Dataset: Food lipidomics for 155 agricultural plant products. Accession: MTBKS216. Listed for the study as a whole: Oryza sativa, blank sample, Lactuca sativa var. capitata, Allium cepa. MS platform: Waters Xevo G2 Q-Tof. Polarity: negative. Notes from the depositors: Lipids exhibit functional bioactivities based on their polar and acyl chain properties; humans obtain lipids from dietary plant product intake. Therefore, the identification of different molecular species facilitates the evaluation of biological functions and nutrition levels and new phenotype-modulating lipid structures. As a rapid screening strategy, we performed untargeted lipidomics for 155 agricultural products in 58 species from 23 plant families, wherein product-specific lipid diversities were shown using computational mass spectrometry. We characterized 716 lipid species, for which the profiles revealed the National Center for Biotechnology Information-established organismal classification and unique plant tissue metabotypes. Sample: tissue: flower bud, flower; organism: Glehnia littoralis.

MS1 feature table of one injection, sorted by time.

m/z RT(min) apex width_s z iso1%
1515.0542 4.96 3.4e2 5 - -
742.5429 4.96 2.5e2 11 - -
797.4680 4.96 2.2e2 6 - -
761.4739 4.96 2.1e2 3 - -
580.4737 4.98 4.0e2 5 - -
1516.0412 4.99 6.9e2 4 - -
532.4548 4.99 4.9e2 7 - -
579.4740 4.99 4.3e2 4 - -
756.4440 4.99 2.1e2 4 - -
532.4393 5.01 4.7e2 5 - -
755.5594 5.01 3.9e2 7 - -
756.5558 5.02 3.4e2 4 - -
848.5873 5.02 3.3e2 8 - -
866.6313 5.05 8.5e2 7 - -
772.5778 5.05 8.2e2 10 - -
953.5247 5.05 7.8e2 7 1 85
299.1962 5.05 5.0e2 8 - -
829.6563 5.05 5.0e2 7 - -
1175.8757 5.06 7.9e2 5 - -
1347.0011 5.06 7.6e2 5 - -
1204.9207 5.06 5.1e2 4 - -
322.7149 5.06 5.1e2 6 - -
892.6499 5.06 4.2e2 5 - -
621.3552 5.06 3.7e2 5 - -
320.7173 5.06 2.6e2 8 - -
1200.8818 5.08 3.8e2 6 - -
1277.0023 5.08 3.8e2 4 - -
134.8941 5.08 3.5e2 6 - -
101.9341 5.08 2.8e2 4 - -
637.5036 5.09 8.4e2 6 - -
1177.9012 5.09 4.0e2 6 - -
806.5751 5.09 3.2e2 8 - -
824.5714 5.09 2.3e2 4 - -
829.5906 5.13 6.2e2 3 - -
796.5996 5.13 3.5e2 4 - -
322.7129 5.13 5.5e2 7 - -
144.8780 5.13 4.4e2 6 - -
136.0491 5.13 3.5e2 12 - -
794.5535 5.13 3.5e2 4 - -
197.8056 5.13 2.5e2 8 - -
1367.9476 5.13 2.1e2 3 - -
531.4401 5.14 8.3e2 2 - -
826.5506 5.14 4.6e2 8 - -
676.5649 5.14 4.1e2 2 - -
735.4555 5.14 2.0e2 13 - -
653.4882 5.15 7.6e2 6 - -
148.0476 5.15 3.9e2 2 - -
669.4527 5.15 3.8e2 11 - -
762.4959 5.15 2.4e2 3 - -
803.5698 5.16 5.2e2 10 - -
831.5945 5.16 5.2e2 5 - -
601.5222 5.16 2.4e2 3 - -
599.5328 5.17 6.0e2 3 - -
701.5129 5.17 5.4e2 9 - -
827.5613 5.17 4.3e2 5 - -
107.0262 5.17 2.2e2 9 - -
848.6307 5.17 6.6e2 5 1 77
655.4847 5.17 5.2e2 4 - -
797.4156 5.17 4.6e2 4 1 73
1393.9512 5.17 3.6e2 2 - -
627.5464 5.17 3.4e2 2 - -
720.5848 5.17 3.2e2 3 - -
694.4547 5.17 3.1e2 2 - -
1395.9582 5.17 2.3e2 5 - -
815.5787 5.17 2.2e2 6 - -
758.4602 5.18 6.9e2 1 1 35
685.4746 5.18 5.3e2 2 - -
737.6068 5.18 4.3e2 2 - -
734.4718 5.18 3.3e2 6 - -
547.4412 5.18 3.2e2 1 - -
797.4679 5.18 3.1e2 6 - -
501.4335 5.19 8.1e2 2 - -
761.4693 5.19 5.4e2 2 - -
793.4360 5.19 2.2e2 4 - -
848.6078 5.20 4.8e2 4 - -
1287.9239 5.20 5.7e2 5 - -
1564.0010 5.20 4.0e2 7 - -
669.4607 5.20 3.1e2 6 - -
605.4808 5.20 3.0e2 5 - -
1546.1303 5.20 2.8e2 5 - -
989.4982 5.21 8.2e2 7 - -
1588.0004 5.21 3.8e2 4 - -
195.8135 5.21 3.3e2 5 - -
970.5255 5.21 2.2e2 5 - -
1005.5451 5.24 8.6e2 5 - -
1565.0011 5.24 5.1e2 5 1 84
991.5005 5.24 2.5e2 7 - -
979.5660 5.25 7.9e2 4 - -
975.5622 5.25 6.6e2 8 - -
1590.0200 5.25 6.4e2 4 1 68
953.5465 5.25 6.2e2 8 - -
989.5768 5.25 4.6e2 4 - -
1003.5703 5.25 4.3e2 5 - -
299.2046 5.25 3.9e2 4 - -
503.4067 5.25 3.7e2 7 - -
199.8051 5.25 3.6e2 6 - -
557.5092 5.25 3.1e2 5 - -
980.5426 5.25 2.8e2 4 - -
992.5580 5.25 2.7e2 8 - -
988.5477 5.26 6.4e2 5 - -
